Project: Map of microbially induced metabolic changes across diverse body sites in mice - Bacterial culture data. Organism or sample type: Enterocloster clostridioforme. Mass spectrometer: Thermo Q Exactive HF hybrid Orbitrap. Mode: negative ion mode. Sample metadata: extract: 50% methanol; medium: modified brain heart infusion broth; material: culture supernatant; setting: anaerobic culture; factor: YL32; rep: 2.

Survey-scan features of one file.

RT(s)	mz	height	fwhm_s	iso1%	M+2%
29	420.248	6.6e5	3	-	-
33	241.038	1.1e5	2	-	-
33	223.027	1.1e5	3	-	-
33	154.050	1.1e5	2	-	-
33	242.139	1.1e5	2	-	-
35	99.925	8.5e5	5	8	2
35	89.024	7.6e5	5	2	-
35	112.985	7.1e5	5	2	1
35	190.928	2.7e5	4	2	66
35	91.003	2.7e5	6	2	1
35	183.933	2.3e5	4	2	2
35	128.035	2.2e5	4	-	-
35	146.938	2.1e5	4	-	-
35	146.923	1.9e5	3	-	-
35	83.025	1.4e5	3	-	-
35	171.946	9.8e4	5	-	-
35	100.926	9.4e4	4	-	-
36	68.014	9.2e4	35	-	-
38	130.944	2.0e5	8	-	-
40	180.102	1.2e5	2	-	-
40	150.055	1.0e5	4	8	-
41	183.933	2.3e5	4	-	-
41	83.025	1.7e5	3	-	-
41	134.894	7.5e5	5	-	-
41	136.891	2.2e5	6	-	-
41	128.035	1.6e5	4	-	-
41	140.035	1.3e5	2	-	-
42	298.941	1.6e6	2	3	4
42	197.807	1.1e6	9	2	50
42	195.810	8.5e5	9	2	-
42	118.004	4.7e5	2	3	-
42	312.835	3.0e5	8	2	4
42	225.112	2.0e5	3	9	-
42	125.928	2.0e5	2	-	-
42	136.040	1.2e5	3	-	-
42	201.801	9.9e4	9	-	-
43	105.960	2.0e6	3	-	-
43	90.009	1.2e6	3	-	-
43	234.819	5.1e5	4	-	-
43	121.981	1.5e5	4	-	-
43	236.816	1.5e5	4	-	-
43	109.999	1.3e5	4	-	-
43	235.819	1.0e5	4	5	26
44	105.989	1.6e6	4	-	-
44	200.858	9.1e5	4	-	-
44	231.930	5.0e5	9	4	2
44	244.847	2.9e5	4	-	-
44	201.858	2.0e5	4	4	-
44	98.949	1.3e5	4	-	-
44	130.944	1.3e5	4	-	-
44	59.996	1.3e5	4	-	-
44	187.941	1.1e5	8	-	-
44	198.863	9.4e4	5	-	-
44	116.928	1.8e6	7	0	2
44	96.960	2.8e5	3	-	-
44	117.928	2.0e5	7	6	-
44	124.954	1.8e5	4	-	-
44	157.900	9.2e4	6	16	-
44	114.934	9.1e4	7	-	-
45	185.924	2.3e5	4	-	-
45	139.931	1.8e5	4	-	-
46	85.999	5.4e5	5	1	-
47	216.853	1.6e5	6	-	-
48	316.737	1.4e5	8	-	-
48	247.808	1.2e5	5	-	-
49	135.970	2.6e5	4	2	3
49	155.873	1.3e5	4	-	-
50	228.123	1.2e5	2	-	-
51	99.925	5.7e5	11	-	-
51	145.050	1.0e5	5	5	-
52	312.835	2.2e5	10	2	6
53	234.819	1.7e5	12	-	-
54	225.112	1.7e5	6	-	-
55	89.024	2.6e6	4	3	-
55	161.045	1.9e5	4	5	-
55	229.032	1.9e5	3	5	-
55	260.969	1.5e5	4	6	-
55	109.029	9.4e4	3	-	-
56	200.092	3.4e5	4	7	-
56	197.807	4.6e5	9	2	46
56	103.040	4.1e5	5	5	-
56	195.810	3.7e5	9	2	-
56	112.985	3.1e5	11	2	-
56	202.964	1.3e5	4	-	-
56	183.933	9.2e4	9	3	-
57	163.039	2.7e5	6	9	-
57	200.128	9.3e4	4	9	-
59	116.920	4.4e5	119	-	-
59	101.024	9.7e4	5	4	-
59	165.040	1.2e5	5	6	-
59	253.049	1.0e5	13	14	-
62	157.011	1.1e5	10	5	-
62	188.949	7.6e5	7	3	2
63	59.013	1.3e5	7	-	-
64	89.024	2.5e6	7	3	1
64	135.970	1.6e5	10	2	3
64	132.867	1.1e5	13	-	-
64	171.946	2.7e5	10	3	2
66	111.019	5.2e6	12	4	1
66	186.076	1.4e5	11	8	-
